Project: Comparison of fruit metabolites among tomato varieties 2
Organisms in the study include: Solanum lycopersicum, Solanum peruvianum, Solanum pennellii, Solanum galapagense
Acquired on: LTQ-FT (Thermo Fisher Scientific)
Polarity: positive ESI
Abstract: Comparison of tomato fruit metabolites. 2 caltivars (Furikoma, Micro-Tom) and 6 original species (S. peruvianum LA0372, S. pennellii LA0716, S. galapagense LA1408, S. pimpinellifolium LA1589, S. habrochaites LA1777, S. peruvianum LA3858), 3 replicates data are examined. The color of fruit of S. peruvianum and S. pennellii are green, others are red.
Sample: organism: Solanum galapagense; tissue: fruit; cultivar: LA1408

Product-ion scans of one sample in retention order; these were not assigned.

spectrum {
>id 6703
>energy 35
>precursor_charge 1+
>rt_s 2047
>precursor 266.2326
#m/z  int
138.1114  4
166.0720  12
167.1139  4
174.1604  5
194.9207  2
201.9908  52
203.0799  4
218.0610  2
223.0647  6
237.9855  100
239.0443  3
248.1285  2
249.2051  26
256.9191  6
}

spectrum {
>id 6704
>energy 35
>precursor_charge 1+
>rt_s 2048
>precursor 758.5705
#m/z  int
319.1937  6
419.4136  17
478.5350  29
496.3077  100
502.3546  74
520.5253  16
573.5620  11
617.6513  13
740.8812  12
}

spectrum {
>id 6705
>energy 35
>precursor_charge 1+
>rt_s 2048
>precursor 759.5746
#m/z  int
419.7706  5
447.0349  19
448.6768  8
478.4688  23
496.4083  33
497.4665  17
502.4069  100
503.4269  34
520.2491  7
533.0918  12
576.4053  8
593.5466  12
605.0505  6
650.2032  13
}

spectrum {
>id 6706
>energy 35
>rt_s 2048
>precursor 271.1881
#m/z  int
97.0370  6
109.0663  3
141.0409  16
165.1640  2
193.2343  2
206.9548  6
217.1521  8
226.1922  6
253.2205  100
254.2241  9
}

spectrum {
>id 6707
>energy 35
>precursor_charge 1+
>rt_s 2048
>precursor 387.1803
#m/z  int
119.0873  32
127.0112  44
135.0749  3
145.1201  11
203.1779  6
233.1687  23
245.1058  23
263.1447  39
265.1732  45
281.0921  100
297.6726  6
355.7250  4
369.3058  7
370.4014  4
}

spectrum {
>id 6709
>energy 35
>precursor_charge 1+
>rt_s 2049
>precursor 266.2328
#m/z  int
109.0359  2
165.9694  15
167.0467  5
174.0200  9
174.9786  3
194.9590  4
201.9954  55
203.1478  2
206.1357  2
222.2478  5
223.0173  3
234.1738  1
238.0726  74
249.0199  100
}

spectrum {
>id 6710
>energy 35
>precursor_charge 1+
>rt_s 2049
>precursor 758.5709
#m/z  int
478.6809  16
496.1717  90
502.3629  97
520.3823  91
573.4166  10
575.5859  79
617.1159  40
739.8069  100
}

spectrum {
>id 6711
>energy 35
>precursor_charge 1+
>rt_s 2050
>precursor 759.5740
#m/z  int
356.1195  10
448.2249  13
478.3182  63
479.4461  18
496.2096  100
502.3951  50
503.5182  22
520.5217  16
521.5998  13
574.6874  14
575.3765  41
576.3810  22
597.4938  23
617.7847  24
}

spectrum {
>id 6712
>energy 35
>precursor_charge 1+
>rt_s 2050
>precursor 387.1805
#m/z  int
119.0438  46
127.1637  46
137.1231  16
145.1007  13
157.1107  3
203.1595  4
223.2509  5
233.0399  21
245.0684  13
263.0701  62
265.1036  27
281.0272  100
369.1722  17
378.2694  5
}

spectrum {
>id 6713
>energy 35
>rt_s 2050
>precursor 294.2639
#m/z  int
173.0778  2
234.0272  1
249.0477  100
}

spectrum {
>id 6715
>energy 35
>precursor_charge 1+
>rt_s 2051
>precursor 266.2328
#m/z  int
166.1167  2
167.1883  1
174.0019  2
202.0146  18
238.1124  20
249.1004  100
258.2130  1
}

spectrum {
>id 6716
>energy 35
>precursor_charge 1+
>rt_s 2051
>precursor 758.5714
#m/z  int
265.1736  9
327.0366  5
478.4111  19
496.1531  100
496.8120  9
501.8394  41
502.5583  54
546.3654  11
575.5544  28
658.5344  6
677.3896  9
}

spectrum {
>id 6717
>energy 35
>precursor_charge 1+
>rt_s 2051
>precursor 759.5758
#m/z  int
383.0555  28
470.9675  21
478.4020  98
479.1962  24
496.2031  50
497.4719  72
502.4421  100
503.3358  65
533.5129  31
537.2687  23
600.9383  25
657.0389  61
715.0483  46
741.3153  92
}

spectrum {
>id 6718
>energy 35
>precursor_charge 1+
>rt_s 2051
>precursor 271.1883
#m/z  int
109.1284  13
111.1527  4
139.0231  3
153.1628  8
176.0856  3
177.0641  4
199.1464  5
204.9799  9
207.0488  3
224.9407  15
228.9185  16
235.1626  21
241.2330  5
253.1493  100
}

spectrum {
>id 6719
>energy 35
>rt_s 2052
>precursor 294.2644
#m/z  int
173.1637  2
249.0470  100
}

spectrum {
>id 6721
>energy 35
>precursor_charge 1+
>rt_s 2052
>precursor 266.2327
#m/z  int
137.9656  4
139.1706  2
166.0888  15
167.1011  4
174.9349  2
175.9693  2
195.0197  3
202.0985  54
203.1699  3
222.9737  6
225.0414  2
238.0406  95
239.1114  3
249.2508  100
}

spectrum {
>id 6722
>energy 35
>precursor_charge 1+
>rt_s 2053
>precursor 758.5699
#m/z  int
478.2159  19
496.3334  100
502.3165  57
520.3813  3
551.1028  4
573.4103  6
575.5345  3
674.3938  4
696.8167  2
704.3397  5
}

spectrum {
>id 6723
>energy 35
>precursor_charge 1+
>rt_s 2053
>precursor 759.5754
#m/z  int
266.1550  11
444.2556  17
455.1719  20
478.4161  43
479.3682  39
496.2785  100
497.1816  35
502.6918  96
503.4977  56
521.3093  15
575.5557  16
613.3975  18
643.4641  11
700.1512  15
}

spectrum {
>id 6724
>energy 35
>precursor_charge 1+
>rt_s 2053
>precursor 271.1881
#m/z  int
139.0813  4
147.0737  7
157.9688  3
160.9757  7
169.0825  16
172.9350  3
179.1811  3
182.0413  4
183.0892  2
204.7818  2
230.8611  5
235.2210  3
243.0071  15
253.1965  100
}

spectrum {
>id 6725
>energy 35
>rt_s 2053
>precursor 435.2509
#m/z  int
173.0617  3
245.3035  7
263.2389  28
273.1725  2
320.9822  2
337.1661  64
361.1570  3
387.2043  2
389.1292  3
398.3566  2
399.1448  3
403.1882  14
417.0166  100
425.8091  2
}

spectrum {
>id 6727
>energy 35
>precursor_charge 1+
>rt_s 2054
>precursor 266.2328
#m/z  int
166.1529  11
166.9960  2
173.9769  7
202.0448  47
203.1877  3
220.1699  5
221.0761  3
223.1366  4
236.1378  4
238.0847  100
248.2588  4
249.2891  10
250.9252  5
258.3035  5
}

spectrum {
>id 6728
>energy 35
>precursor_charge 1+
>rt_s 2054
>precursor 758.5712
#m/z  int
421.9721  5
478.4970  13
496.3026  58
502.3757  100
504.7409  4
520.4027  4
575.7866  5
622.8065  20
721.8038  3
740.4068  11
741.0620  7
}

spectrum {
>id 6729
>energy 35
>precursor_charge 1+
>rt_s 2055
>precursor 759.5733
#m/z  int
239.0163  7
359.3849  12
437.0018  7
473.1040  14
478.2544  7
479.5245  7
492.2233  13
496.2234  60
497.2867  45
502.5165  100
503.5709  53
565.0958  4
569.4384  8
576.3918  4
}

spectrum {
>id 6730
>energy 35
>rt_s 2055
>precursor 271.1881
#m/z  int
110.9838  7
114.8559  4
139.1028  4
169.1296  12
177.1359  8
183.1647  9
187.0787  4
200.9707  5
215.0275  3
224.9933  12
235.2907  50
243.2440  3
253.2218  100
253.9042  16
}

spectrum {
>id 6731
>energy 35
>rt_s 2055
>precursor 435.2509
#m/z  int
155.0432  4
187.0705  2
253.2694  2
263.3078  22
273.1145  4
294.3399  2
320.9496  2
337.3248  69
344.8810  2
361.0314  2
368.8095  4
390.9834  2
403.2443  7
417.0943  100
}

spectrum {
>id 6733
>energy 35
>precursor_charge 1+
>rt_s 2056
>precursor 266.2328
#m/z  int
138.0523  3
166.0793  10
167.1467  7
174.0664  5
175.1060  2
201.9767  52
203.0388  1
221.1974  3
222.9979  4
224.2788  2
237.9541  100
238.8627  6
249.0325  34
252.2278  2
}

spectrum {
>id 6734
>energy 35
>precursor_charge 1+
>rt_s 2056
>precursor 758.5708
#m/z  int
281.1256  13
419.4448  3
478.3011  39
496.4969  100
502.5190  44
520.4648  5
575.5651  34
642.3752  3
}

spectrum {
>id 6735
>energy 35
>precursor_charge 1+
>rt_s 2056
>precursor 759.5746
#m/z  int
281.2859  10
417.2968  12
477.9575  11
478.5705  33
479.3575  17
496.2833  67
497.4326  52
502.2517  100
503.1900  21
503.8367  17
508.3293  17
575.6441  17
670.2129  9
741.1334  20
}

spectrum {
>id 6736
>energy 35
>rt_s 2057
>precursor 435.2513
#m/z  int
155.0756  4
172.9013  3
245.2961  8
263.2260  25
307.1243  2
308.9824  2
321.1154  3
336.2698  2
337.2719  52
338.2342  3
361.1382  4
399.0260  2
417.0413  100
418.1574  2
}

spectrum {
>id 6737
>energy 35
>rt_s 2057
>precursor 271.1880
#m/z  int
97.1231  5
126.9430  5
133.0412  3
143.1388  10
145.1825  3
147.1074  11
149.1638  3
160.8880  5
192.8878  5
225.1637  6
229.2308  8
234.2479  8
253.1489  100
254.2594  4
}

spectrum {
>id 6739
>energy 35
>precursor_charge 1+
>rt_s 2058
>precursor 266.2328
#m/z  int
166.0610  4
167.0942  2
174.0370  2
202.0701  19
238.0082  32
249.0289  100
}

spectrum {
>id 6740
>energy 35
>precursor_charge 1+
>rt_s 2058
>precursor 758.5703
#m/z  int
428.7829  5
433.2916  3
477.8434  5
478.4751  87
496.2869  53
496.9446  19
502.1711  100
502.9004  17
520.2452  13
574.9778  14
575.7487  15
617.5463  27
}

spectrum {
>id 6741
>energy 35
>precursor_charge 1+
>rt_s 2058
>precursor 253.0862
#m/z  int
129.1418  13
151.1053  100
153.2008  2
179.1680  2
185.1424  5
197.0401  5
198.2488  2
207.0903  2
211.0576  2
217.0690  1
225.1447  9
235.0835  2
238.2023  18
239.0233  3
}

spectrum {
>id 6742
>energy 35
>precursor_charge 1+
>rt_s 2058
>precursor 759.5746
#m/z  int
478.3392  10
479.2474  45
496.3621  100
497.3680  22
502.4392  96
503.4040  50
504.3420  14
557.3290  25
576.3962  26
632.0511  9
647.4840  18
669.4388  65
696.5081  11
741.5673  27
}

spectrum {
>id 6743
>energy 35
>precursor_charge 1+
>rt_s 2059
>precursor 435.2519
#m/z  int
155.1270  3
173.1209  3
202.9796  3
263.2624  26
273.1702  2
293.1768  5
321.2261  3
337.3337  53
339.1419  4
343.0260  3
375.2364  5
398.7943  3
403.0697  7
417.1818  100
}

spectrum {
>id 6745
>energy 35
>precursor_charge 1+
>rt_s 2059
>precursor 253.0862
#m/z  int
129.1228  12
151.0949  100
151.9872  4
165.1791  1
169.2205  3
178.8641  2
197.2030  2
210.1580  2
211.0650  1
225.2598  9
235.1364  1
238.0841  25
239.2148  6
}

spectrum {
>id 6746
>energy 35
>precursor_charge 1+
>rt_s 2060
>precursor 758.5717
#m/z  int
239.9617  4
419.1583  18
478.3640  80
496.3710  100
502.5770  98
575.3659  21
617.7805  28
661.1642  20
666.7299  45
714.6130  18
721.9651  12
741.2959  17
}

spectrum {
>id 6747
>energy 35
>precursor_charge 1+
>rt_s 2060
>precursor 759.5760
#m/z  int
266.0795  14
333.3485  12
395.2294  8
404.2895  56
478.5485  40
496.1219  31
502.2866  100
503.4971  72
504.5400  26
533.2737  35
576.3920  21
579.4766  11
599.6686  16
700.8881  67
}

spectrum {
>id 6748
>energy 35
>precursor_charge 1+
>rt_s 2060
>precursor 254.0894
#m/z  int
96.0616  3
129.0742  4
151.1011  88
152.1262  100
153.1380  9
182.1914  3
183.1390  6
185.0771  3
195.1261  10
198.0733  10
212.2383  9
226.2147  17
239.2249  29
240.0979  8
}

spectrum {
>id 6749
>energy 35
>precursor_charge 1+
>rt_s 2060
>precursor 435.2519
#m/z  int
155.0975  4
239.2071  2
245.2745  9
263.3084  30
335.3794  2
337.2700  63
347.1643  2
360.9899  2
394.1879  3
399.3187  4
403.1379  6
404.3027  2
416.4783  8
417.0910  100
}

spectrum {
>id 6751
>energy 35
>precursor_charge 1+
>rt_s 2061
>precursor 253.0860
#m/z  int
106.9812  2
129.0376  14
151.0377  100
152.1000  3
167.2149  1
169.1987  1
169.9618  3
171.1271  3
179.0403  8
182.1538  1
191.1012  2
196.2119  1
197.0512  5
237.9993  10
}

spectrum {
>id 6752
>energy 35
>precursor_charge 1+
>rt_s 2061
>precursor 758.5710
#m/z  int
380.4573  14
478.5037  35
496.4108  75
502.3442  100
506.2323  13
575.3691  24
659.7619  11
688.2228  15
}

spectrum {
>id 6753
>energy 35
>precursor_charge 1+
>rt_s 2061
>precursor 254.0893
#m/z  int
129.1469  8
130.0938  5
133.9786  2
151.0326  100
152.0867  85
166.1886  2
167.1062  3
170.1247  4
182.1866  2
197.0032  3
197.9557  8
226.0198  22
238.9744  19
239.9066  6
}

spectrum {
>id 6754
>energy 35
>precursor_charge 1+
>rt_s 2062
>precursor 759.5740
#m/z  int
281.0605  11
496.4135  100
497.3173  62
502.2564  86
521.6283  16
529.4408  14
537.3026  20
547.3831  13
575.6805  11
576.6020  25
614.2667  17
636.4810  17
638.2532  10
671.6140  15
}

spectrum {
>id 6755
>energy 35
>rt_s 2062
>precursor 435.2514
#m/z  int
155.1390  4
263.3023  52
278.8087  3
304.9354  3
308.9086  3
337.3472  100
365.2027  3
381.1660  3
383.2979  3
390.0652  3
399.1800  5
403.2388  11
416.4682  13
417.1120  89
}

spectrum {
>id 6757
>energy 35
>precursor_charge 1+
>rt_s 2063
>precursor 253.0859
#m/z  int
102.8834  2
107.1267  3
128.9567  11
151.0440  100
152.1189  2
167.1206  2
168.9075  2
183.0464  2
185.0474  3
211.1518  4
225.2401  14
226.1146  5
238.1555  23
239.2767  6
}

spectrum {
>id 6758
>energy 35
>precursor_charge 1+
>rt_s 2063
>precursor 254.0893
#m/z  int
95.1249  5
129.0904  5
130.0747  16
151.0845  91
152.1004  100
153.1700  5
180.1628  6
186.2098  5
197.2442  4
198.1220  9
226.1692  9
237.9226  5
239.0156  29
240.0411  16
}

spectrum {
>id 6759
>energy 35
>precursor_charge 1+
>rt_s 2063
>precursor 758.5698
#m/z  int
478.4822  79
496.3546  72
502.4333  100
520.2626  25
573.1161  10
575.5293  12
617.3313  36
740.3072  21
740.9579  35
}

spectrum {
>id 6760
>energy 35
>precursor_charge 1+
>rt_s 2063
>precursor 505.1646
#m/z  int
242.9787  16
250.2379  4
253.1754  100
315.8661  2
349.3067  2
373.3943  3
385.2043  3
424.9115  7
431.4317  8
444.2964  3
459.3908  3
469.3116  3
472.1161  2
487.2199  4
}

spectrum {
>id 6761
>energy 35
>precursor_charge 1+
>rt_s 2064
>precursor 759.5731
#m/z  int
326.7823  18
477.9144  7
478.5817  55
479.3457  69
496.4714  53
502.3964  100
503.4144  67
521.1966  19
575.3781  30
576.0945  6
589.3977  7
670.5311  8
740.9932  3
741.5948  5
}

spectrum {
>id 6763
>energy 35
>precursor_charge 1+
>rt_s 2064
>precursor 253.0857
#m/z  int
79.0904  2
129.1178  6
130.1452  2
141.1842  4
151.1185  100
167.1984  2
175.0971  3
185.0417  2
197.1329  5
225.1012  15
226.1701  4
238.0484  28
239.1259  3
}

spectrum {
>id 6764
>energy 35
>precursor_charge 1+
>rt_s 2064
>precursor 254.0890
#m/z  int
103.1208  8
129.0428  3
130.0326  24
150.9906  100
153.1677  8
156.0413  3
168.0675  7
169.9352  4
180.1904  9
186.1016  11
225.1046  5
226.2128  24
239.0743  34
240.2221  17
}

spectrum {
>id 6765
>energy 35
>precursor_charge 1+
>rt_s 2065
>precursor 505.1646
#m/z  int
163.0199  2
184.1113  3
197.0530  4
243.2301  4
253.1716  100
336.2414  2
350.8229  2
385.2313  3
445.0815  4
459.0199  4
467.3663  3
477.0367  2
487.2088  4
488.6590  6
}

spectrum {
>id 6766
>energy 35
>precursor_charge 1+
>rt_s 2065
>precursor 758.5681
#m/z  int
282.1798  5
341.1314  6
478.4139  76
496.3191  77
502.4647  100
520.2344  52
553.4165  23
575.4389  4
616.5571  13
623.9749  15
}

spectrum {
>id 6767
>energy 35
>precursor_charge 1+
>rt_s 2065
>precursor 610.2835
#m/z  int
195.1599  16
196.0672  6
236.2375  7
365.2671  8
366.1845  13
368.1918  7
369.2401  9
397.2345  49
398.3295  100
436.1608  7
437.2031  14
448.1996  52
449.2205  91
578.3661  32
}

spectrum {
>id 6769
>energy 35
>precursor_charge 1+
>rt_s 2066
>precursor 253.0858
#m/z  int
123.1057  4
129.1110  20
147.1478  1
151.0706  100
152.0554  5
179.2268  7
181.9722  3
185.2168  6
190.2341  1
197.2010  4
208.1449  2
226.0673  1
238.0269  14
238.9295  3
}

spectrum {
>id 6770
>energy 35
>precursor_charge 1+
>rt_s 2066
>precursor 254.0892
#m/z  int
104.0795  3
151.0956  100
152.0912  77
153.0960  6
157.8949  5
167.0959  10
169.0277  7
180.2150  5
183.1581  4
199.1994  4
226.2418  19
236.2897  5
239.1954  18
240.1385  8
}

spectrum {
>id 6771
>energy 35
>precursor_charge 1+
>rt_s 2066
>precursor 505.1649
#m/z  int
195.0750  7
243.2513  6
253.1134  100
315.1884  11
317.9809  9
340.2282  4
355.1981  7
410.8101  4
425.1663  11
433.4489  10
447.4200  6
459.1472  23
464.0424  7
495.7273  16
}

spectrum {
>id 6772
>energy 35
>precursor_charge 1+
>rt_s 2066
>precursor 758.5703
#m/z  int
258.2180  5
478.5146  12
496.4060  100
502.3820  84
504.5258  3
520.1709  22
632.1328  5
654.3607  12
724.4154  9
737.9189  4
739.3036  27
740.5261  12
}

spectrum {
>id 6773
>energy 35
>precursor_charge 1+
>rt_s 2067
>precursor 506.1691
#m/z  int
241.1779  4
252.0095  3
253.0936  100
254.0938  97
313.3055  3
332.1968  12
344.1861  5
376.3765  7
425.9880  6
441.0740  2
459.3992  4
488.2520  6
489.2969  3
492.8724  2
}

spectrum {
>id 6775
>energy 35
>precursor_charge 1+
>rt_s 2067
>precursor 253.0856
#m/z  int
103.0857  4
129.0834  11
151.0137  100
152.1346  6
167.2110  4
179.1535  4
181.8265  3
193.8638  3
197.2224  8
225.2267  17
226.2382  3
231.1059  3
238.0414  11
239.1572  6
}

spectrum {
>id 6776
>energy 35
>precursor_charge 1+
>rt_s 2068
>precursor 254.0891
#m/z  int
103.0550  7
104.0309  6
107.0494  2
129.1155  17
130.0357  11
151.0375  98
152.1178  100
153.1913  11
180.1539  8
183.2015  5
198.0222  12
226.2352  8
239.0554  32
239.9785  11
}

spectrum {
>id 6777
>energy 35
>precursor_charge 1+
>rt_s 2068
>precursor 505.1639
#m/z  int
166.1613  8
243.1116  15
253.1755  100
311.8420  5
348.9260  7
404.3535  5
414.2164  6
428.6857  5
430.1976  6
441.8169  8
445.3117  23
459.3539  5
477.2245  5
487.3709  17
}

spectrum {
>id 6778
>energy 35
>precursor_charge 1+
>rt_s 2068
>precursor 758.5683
#m/z  int
309.1994  9
446.4014  4
478.2724  41
496.4351  100
502.2532  93
573.4724  14
589.3751  8
602.2820  7
616.6764  23
666.9123  5
693.7524  11
}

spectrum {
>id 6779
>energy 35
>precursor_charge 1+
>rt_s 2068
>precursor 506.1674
#m/z  int
224.9282  4
253.1616  100
254.1815  77
334.1527  5
365.3240  9
371.8515  14
394.9904  5
418.4314  4
421.2106  4
432.8513  6
458.0659  6
486.5702  7
488.2958  22
489.4375  7
}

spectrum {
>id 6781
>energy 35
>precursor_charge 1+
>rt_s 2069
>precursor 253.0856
#m/z  int
105.1017  2
129.0166  7
151.0584  100
152.1358  6
157.0320  1
171.1113  2
178.1660  2
179.2277  3
180.9418  2
182.9787  3
184.8972  2
197.1447  3
225.1715  8
238.1860  20
}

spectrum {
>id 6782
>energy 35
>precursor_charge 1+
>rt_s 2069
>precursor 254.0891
#m/z  int
130.1239  6
151.0429  64
152.0814  100
153.0907  6
167.0716  2
167.9053  10
185.2233  1
186.2412  2
198.2313  6
211.1789  2
212.2410  3
226.1526  15
239.1060  42
240.0724  7
}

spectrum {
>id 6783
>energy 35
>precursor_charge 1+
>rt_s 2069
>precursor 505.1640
#m/z  int
197.0358  8
231.2538  7
243.0095  40
253.1145  100
269.1942  8
307.0001  9
384.9075  15
397.0056  8
407.4672  12
445.2057  8
446.3018  40
459.3829  18
481.5002  12
496.1471  9
}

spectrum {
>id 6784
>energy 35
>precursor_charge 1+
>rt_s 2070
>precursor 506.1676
#m/z  int
254.3019  100
326.2512  2
334.1082  3
338.9994  5
380.4146  3
398.1848  2
447.0294  2
473.2361  3
476.9034  7
487.4936  8
488.3410  5
489.2904  5
491.3006  4
497.4704  4
}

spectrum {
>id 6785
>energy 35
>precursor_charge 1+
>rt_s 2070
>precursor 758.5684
#m/z  int
452.1846  10
476.4520  6
478.1105  18
496.3546  99
502.3542  100
520.4002  13
575.4285  39
632.0833  27
642.7123  26
660.4385  20
739.9109  11
741.0049  17
}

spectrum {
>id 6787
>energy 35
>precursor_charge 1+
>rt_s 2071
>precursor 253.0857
#m/z  int
129.1198  10
151.0679  100
155.1923  7
166.0394  3
167.1165  3
169.1639  7
170.1694  3
179.0570  2
180.9544  2
182.1438  3
185.1423  5
225.1996  10
238.1367  12
239.1559  8
}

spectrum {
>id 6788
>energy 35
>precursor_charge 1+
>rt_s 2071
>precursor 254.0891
#m/z  int
129.1338  6
151.1077  75
152.1359  100
167.1311  4
167.9716  6
170.1283  7
184.0588  8
186.2240  3
198.2198  7
226.2554  8
238.2410  3
239.1945  30
240.1461  6
251.9367  4
}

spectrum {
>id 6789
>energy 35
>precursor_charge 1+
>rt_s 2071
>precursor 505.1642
#m/z  int
188.1344  5
234.1355  5
242.9796  22
253.1344  100
295.1802  4
316.2995  5
361.1219  4
380.8678  5
431.3163  8
446.4648  12
459.3372  9
487.4834  14
489.3786  5
496.0333  6
}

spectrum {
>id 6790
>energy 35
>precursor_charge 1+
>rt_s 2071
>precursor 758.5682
#m/z  int
478.3447  14
496.4227  23
502.5589  100
564.8996  17
573.6567  5
575.6553  19
586.7365  12
603.4451  49
739.5396  42
}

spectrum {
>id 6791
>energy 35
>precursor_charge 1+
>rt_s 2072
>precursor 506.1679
#m/z  int
184.0666  10
216.1351  7
253.2265  98
254.1389  100
305.2977  7
327.2901  12
336.0546  19
396.2633  10
408.3134  8
425.2433  8
455.3937  8
459.9920  12
464.1300  8
470.8373  7
}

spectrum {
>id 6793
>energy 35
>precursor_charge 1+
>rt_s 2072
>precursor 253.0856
#m/z  int
103.0332  3
129.9351  2
151.0913  100
152.0873  13
157.9509  2
167.0741  5
169.1247  6
171.0382  3
182.9843  2
185.0862  6
210.0343  2
225.1294  6
238.2064  20
239.1870  9
}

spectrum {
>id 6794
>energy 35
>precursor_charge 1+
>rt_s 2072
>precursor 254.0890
#m/z  int
116.0931  2
151.1025  90
152.0806  100
153.1810  7
156.1676  5
167.1797  5
180.0508  9
185.9829  6
197.8170  7
210.8312  4
212.0136  2
226.0985  20
239.1454  33
240.1212  3
}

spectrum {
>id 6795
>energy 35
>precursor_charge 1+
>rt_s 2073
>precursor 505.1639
#m/z  int
180.2118  7
197.0445  10
224.8906  5
243.0407  6
253.1399  100
340.2570  8
361.2028  7
379.4150  4
396.0092  8
434.7670  6
445.4338  5
477.2352  6
486.3281  5
487.3445  7
}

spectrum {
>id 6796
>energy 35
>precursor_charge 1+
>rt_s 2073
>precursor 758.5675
#m/z  int
281.2429  33
478.3524  28
496.4427  62
502.3810  100
520.4915  41
573.6478  10
576.0228  5
714.5607  22
}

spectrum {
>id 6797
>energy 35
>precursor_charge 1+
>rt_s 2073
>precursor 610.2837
#m/z  int
195.0366  13
196.1248  7
236.1933  6
365.2563  9
366.2184  10
368.2772  6
369.2352  11
397.2015  47
398.2325  91
436.1108  6
437.2736  8
448.1791  49
449.2231  100
578.2151  33
}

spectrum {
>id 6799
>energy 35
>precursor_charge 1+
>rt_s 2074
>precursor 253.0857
#m/z  int
104.9158  2
122.8824  2
129.9744  4
151.0283  100
151.9975  5
167.0912  3
168.9042  1
179.0684  5
194.0028  1
197.0371  4
211.1020  1
238.1165  30
239.0762  7
}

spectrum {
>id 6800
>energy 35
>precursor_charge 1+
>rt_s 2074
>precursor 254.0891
#m/z  int
130.1156  10
151.1352  63
152.0346  100
156.0926  5
166.1535  3
180.1236  7
184.0467  6
185.8422  4
198.2294  10
225.2721  6
226.2537  10
226.8754  3
239.1319  26
240.2116  8
}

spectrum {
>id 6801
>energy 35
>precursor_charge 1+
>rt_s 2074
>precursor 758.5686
#m/z  int
281.1704  12
478.4232  91
496.3063  100
502.1705  68
645.9688  25
694.4183  29
722.0436  14
740.8703  5
}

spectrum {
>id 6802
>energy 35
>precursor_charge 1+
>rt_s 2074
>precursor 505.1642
#m/z  int
196.9602  4
243.1135  10
253.1451  100
299.1286  4
325.0519  3
332.8414  2
401.2593  2
410.2993  3
413.4156  4
429.9485  2
445.4768  3
459.2541  2
467.0585  3
487.1072  16
}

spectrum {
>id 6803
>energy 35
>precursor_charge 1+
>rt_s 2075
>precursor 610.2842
#m/z  int
195.0688  13
196.0728  7
236.2145  6
365.2313  7
366.2089  10
368.3201  6
369.2047  10
397.2614  46
398.3146  100
436.2676  7
437.2830  11
448.3168  46
449.2374  93
578.2365  30
}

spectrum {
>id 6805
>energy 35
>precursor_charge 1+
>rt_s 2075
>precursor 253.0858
#m/z  int
114.9401  3
123.0426  4
129.1222  7
151.0930  100
152.1811  4
167.0735  1
179.1545  5
190.0690  3
209.9394  1
225.2196  8
238.1655  19
239.0731  2
}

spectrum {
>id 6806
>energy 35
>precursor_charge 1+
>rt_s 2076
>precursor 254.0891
#m/z  int
101.9683  2
104.1377  3
128.9880  5
129.9836  12
131.1360  2
151.0338  100
152.0230  68
184.0208  4
186.0658  9
197.9314  6
212.2187  9
226.1153  13
239.1138  25
240.1729  4
}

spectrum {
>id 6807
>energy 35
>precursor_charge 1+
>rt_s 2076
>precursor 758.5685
#m/z  int
478.3966  100
493.9919  2
496.5096  39
502.3023  51
504.5416  3
575.3144  8
646.0751  12
689.1837  10
740.6810  4
}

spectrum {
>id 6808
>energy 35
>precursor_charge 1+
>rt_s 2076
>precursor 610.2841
#m/z  int
195.1677  15
196.1899  5
236.1424  6
365.1868  6
366.2756  14
368.2338  8
369.2689  11
397.2051  48
398.2259  92
436.1915  8
437.2454  14
448.2402  52
449.2082  100
578.3345  33
}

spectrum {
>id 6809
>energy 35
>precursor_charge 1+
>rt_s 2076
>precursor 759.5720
#m/z  int
282.3127  7
327.0943  2
473.2668  4
478.3986  18
479.7970  21
496.3645  84
497.4326  18
502.4791  100
503.3304  47
520.1390  13
576.5060  15
577.2090  8
665.9924  9
741.5666  6
}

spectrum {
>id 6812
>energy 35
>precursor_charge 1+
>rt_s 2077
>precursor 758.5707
#m/z  int
419.3842  11
478.4068  18
496.4836  40
501.4224  15
502.2982  100
520.3032  9
575.6037  22
617.3109  18
649.7270  9
722.4029  5
}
